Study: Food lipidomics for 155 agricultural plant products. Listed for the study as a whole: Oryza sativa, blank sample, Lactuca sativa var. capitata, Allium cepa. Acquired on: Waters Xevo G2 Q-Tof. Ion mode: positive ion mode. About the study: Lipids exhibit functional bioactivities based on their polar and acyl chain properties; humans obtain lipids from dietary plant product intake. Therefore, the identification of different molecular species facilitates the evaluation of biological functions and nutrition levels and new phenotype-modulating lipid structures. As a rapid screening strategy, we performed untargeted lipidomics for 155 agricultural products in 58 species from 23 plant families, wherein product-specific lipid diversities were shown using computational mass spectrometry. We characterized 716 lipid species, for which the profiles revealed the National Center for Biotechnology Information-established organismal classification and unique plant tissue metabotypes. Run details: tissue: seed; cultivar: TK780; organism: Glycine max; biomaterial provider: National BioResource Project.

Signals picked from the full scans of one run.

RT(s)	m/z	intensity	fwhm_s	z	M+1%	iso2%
735	449.337	9.5e2	9	-	-	-
735	244.155	6.7e2	1	-	-	-
735	164.958	6.0e2	4	-	-	-
735	139.049	5.7e2	7	-	-	-
735	149.026	2.1e3	2	-	-	-
735	897.760	9.8e2	2	-	-	-
735	103.117	6.7e2	3	-	-	-
735	309.232	9.6e2	3	-	-	-
735	229.143	6.6e2	3	-	-	-
736	894.746	8.5e2	7	1	84	-
736	875.775	7.7e2	5	-	-	-
736	255.157	6.5e2	3	-	-	-
736	228.195	2.3e3	8	-	-	-
736	190.958	1.7e3	11	-	-	-
736	413.264	7.6e2	14	-	-	-
736	876.796	9.4e2	4	-	-	-
736	183.102	8.4e2	7	-	-	-
736	371.311	1.4e3	9	-	-	-
736	444.403	1.0e3	4	-	-	-
737	420.309	1.8e3	2	-	-	-
737	391.234	6.0e2	3	-	-	-
737	167.032	5.7e2	5	-	-	-
737	227.200	8.9e2	2	-	-	-
737	449.345	7.4e2	2	-	-	-
737	227.127	9.8e2	9	-	-	-
737	193.145	9.7e2	4	-	-	-
737	873.777	8.9e2	7	-	-	-
738	185.117	6.4e2	4	-	-	-
738	177.054	6.2e2	2	-	-	-
738	899.802	5.7e2	3	-	-	-
738	896.734	1.4e3	2	-	-	-
738	151.096	1.2e3	3	-	-	-
738	199.167	6.1e2	3	-	-	-
738	427.378	1.7e3	2	-	-	-
738	195.123	1.0e3	3	-	-	-
738	239.123	7.8e2	2	-	-	-
739	207.154	8.0e2	1	-	-	-
739	1031.993	6.6e2	2	-	-	-
739	211.133	8.1e2	6	-	-	-
739	114.092	7.9e2	8	-	-	-
739	229.141	6.4e2	4	-	-	-
739	128.107	5.7e2	4	-	-	-
739	157.084	7.4e2	2	-	-	-
739	690.495	5.9e2	5	-	-	-
740	873.758	6.7e2	1	-	-	-
740	478.366	7.0e2	3	-	-	-
740	149.024	2.2e3	30	-	-	-
740	185.117	7.7e2	3	-	-	-
740	876.787	9.7e2	3	1	40	-
741	399.345	1.4e3	8	-	-	-
741	899.775	1.0e3	6	-	-	-
741	169.083	8.0e2	3	-	-	-
741	166.959	5.8e2	3	-	-	-
741	901.806	8.2e2	4	-	-	-
741	293.195	6.1e2	3	-	-	-
741	872.756	1.8e3	2	-	-	-
741	902.812	1.3e3	7	1	67	-
741	338.340	5.8e2	9	-	-	-
742	227.130	1.3e3	12	-	-	-
742	167.034	5.7e2	2	-	-	-
742	190.960	1.4e3	2	-	-	-
742	183.104	1.1e3	3	-	-	-
742	188.953	2.1e3	2	-	-	-
742	143.070	6.2e2	3	-	-	-
742	225.108	6.1e2	2	-	-	-
742	427.377	1.9e3	3	-	-	-
743	155.108	7.6e2	2	-	-	-
743	183.100	7.5e2	3	-	-	-
743	450.340	6.1e2	3	-	-	-
743	169.087	1.2e3	15	-	-	-
743	229.199	8.8e2	2	-	-	-
743	111.089	6.1e2	2	-	-	-
743	899.786	1.3e3	5	-	-	-
743	371.312	1.1e3	8	-	-	-
743	848.761	5.7e2	8	1	79	-
744	420.316	1.8e3	3	-	-	-
744	399.348	1.7e3	3	1	29	-
744	872.769	1.3e3	3	-	-	-
744	102.091	6.2e2	2	-	-	-
744	901.792	8.3e2	4	-	-	-
744	195.128	7.2e2	4	-	-	-
744	309.230	6.3e2	7	-	-	-
745	188.960	1.2e3	4	-	-	-
745	449.344	9.4e2	3	-	-	-
745	169.122	6.0e2	2	-	-	-
745	421.323	7.7e2	2	-	-	-
745	195.123	5.7e2	2	-	-	-
745	193.141	1.5e3	2	-	-	-
745	183.102	9.7e2	6	-	-	-
745	504.322	9.7e2	1	-	-	-
745	199.170	8.6e2	6	-	-	-
745	428.382	6.2e2	5	-	-	-
746	900.792	1.7e3	6	-	-	-
746	897.763	1.0e3	4	-	-	-
746	444.403	9.1e2	3	-	-	-
746	141.091	8.0e2	2	-	-	-
746	393.292	7.0e2	2	-	-	-
746	872.755	1.5e3	2	-	-	-
746	875.799	8.9e2	1	-	-	-
746	243.124	6.4e2	2	-	-	-
746	714.502	5.9e2	2	-	-	-
746	155.109	5.9e2	5	-	-	-
746	427.379	1.8e3	3	-	-	-
746	190.957	1.3e3	5	-	-	-
746	171.150	1.1e3	3	-	-	-
746	139.045	7.3e2	4	-	-	-
746	195.116	7.1e2	2	-	-	-
746	251.185	2.2e3	21	-	-	-
747	188.955	2.2e3	2	-	-	-
747	903.824	9.0e2	1	-	-	-
747	896.747	1.8e3	2	-	-	-
747	237.182	7.1e2	2	-	-	-
747	902.778	6.8e2	3	-	-	-
747	902.826	1.0e3	2	-	-	-
747	116.112	6.6e2	2	-	-	-
748	875.794	1.8e3	1	1	81	30
748	901.808	1.7e3	2	-	-	-
748	873.768	1.6e3	1	-	-	-
748	898.801	1.3e3	3	-	-	-
748	190.960	1.3e3	3	-	-	-
748	895.759	1.3e3	1	-	-	-
748	444.392	1.1e3	2	-	-	-
748	870.752	8.8e2	1	-	-	-
748	848.766	8.4e2	1	-	-	-
748	102.094	6.4e2	2	-	-	-
748	872.771	1.3e3	2	-	-	-
748	399.347	1.2e3	3	-	-	-
748	429.236	8.8e2	2	-	-	-
748	714.490	7.0e2	2	-	-	-
748	139.050	6.3e2	2	-	-	-
749	151.099	8.9e2	2	-	-	-
749	229.140	7.6e2	3	-	-	-
749	477.371	6.6e2	1	-	-	-
749	279.159	1.7e3	6	-	-	-
749	413.255	9.4e2	2	-	-	-
749	449.340	1.2e3	3	-	-	-
750	874.769	1.2e3	3	-	-	-
750	444.402	8.8e2	1	-	-	-
750	393.283	7.4e2	1	-	-	-
750	392.290	2.2e3	4	-	-	-
750	156.114	5.9e2	2	-	-	-
750	902.815	1.1e3	3	-	-	-
750	901.788	7.4e2	6	-	-	-
750	237.172	6.7e2	6	-	-	-
750	225.110	6.1e2	7	-	-	-
750	310.229	6.1e2	2	-	-	-
750	207.155	5.8e2	1	-	-	-
750	244.189	5.8e2	1	-	-	-
751	239.132	7.0e2	1	-	-	-
751	1018.961	1.0e3	4	-	-	-
751	894.743	7.8e2	3	1	46	-
751	900.821	5.9e2	1	-	-	-
751	897.781	1.0e3	1	-	-	-
751	229.111	6.8e2	2	-	-	-
751	123.082	1.1e3	2	-	-	-
751	260.151	8.5e2	2	-	-	-
752	874.783	9.4e2	2	1	48	-
752	229.145	7.5e2	2	-	-	-
752	444.399	8.6e2	3	-	-	-
752	199.164	7.5e2	3	-	-	-
752	169.090	7.4e2	2	-	-	-
752	187.129	6.1e2	3	-	-	-
753	190.957	1.4e3	3	-	-	-
753	227.126	1.1e3	5	-	-	-
753	428.386	7.6e2	3	-	-	-
753	293.172	7.3e2	2	-	-	-
753	205.078	6.6e2	3	-	-	-
753	899.781	1.3e3	3	-	-	-
753	114.092	6.9e2	10	-	-	-
753	902.828	8.0e2	2	1	47	-
753	894.778	7.4e2	2	-	-	-
753	213.144	6.7e2	6	-	-	-
753	477.367	6.3e2	4	-	-	-
753	253.142	6.1e2	3	-	-	-
753	195.131	5.7e2	2	-	-	-
753	876.791	7.8e2	7	-	-	-
753	1019.969	7.4e2	8	1	43	-
753	875.795	7.3e2	2	-	-	-
753	255.158	6.0e2	4	-	-	-
753	428.379	5.9e2	3	-	-	-
754	151.097	1.0e3	9	-	-	-
754	413.261	1.3e3	3	-	-	-
754	205.093	1.1e3	3	-	-	-
754	193.141	1.1e3	2	-	-	-
754	195.120	8.4e2	3	-	-	-
754	102.092	8.3e2	2	-	-	-
754	371.315	7.6e2	2	-	-	-
755	420.322	1.5e3	4	-	-	-
755	190.954	1.3e3	1	-	-	-
755	449.330	9.2e2	2	-	-	-
755	195.123	6.8e2	5	-	-	-
755	338.340	6.0e2	4	-	-	-
755	877.803	6.3e2	3	-	-	-
755	157.088	6.1e2	3	-	-	-
755	164.959	6.0e2	2	-	-	-
755	897.780	1.0e3	3	-	-	-
755	227.131	8.5e2	3	-	-	-
755	111.094	6.2e2	4	-	-	-
756	399.342	1.0e3	9	-	-	-
756	897.762	8.5e2	2	-	-	-
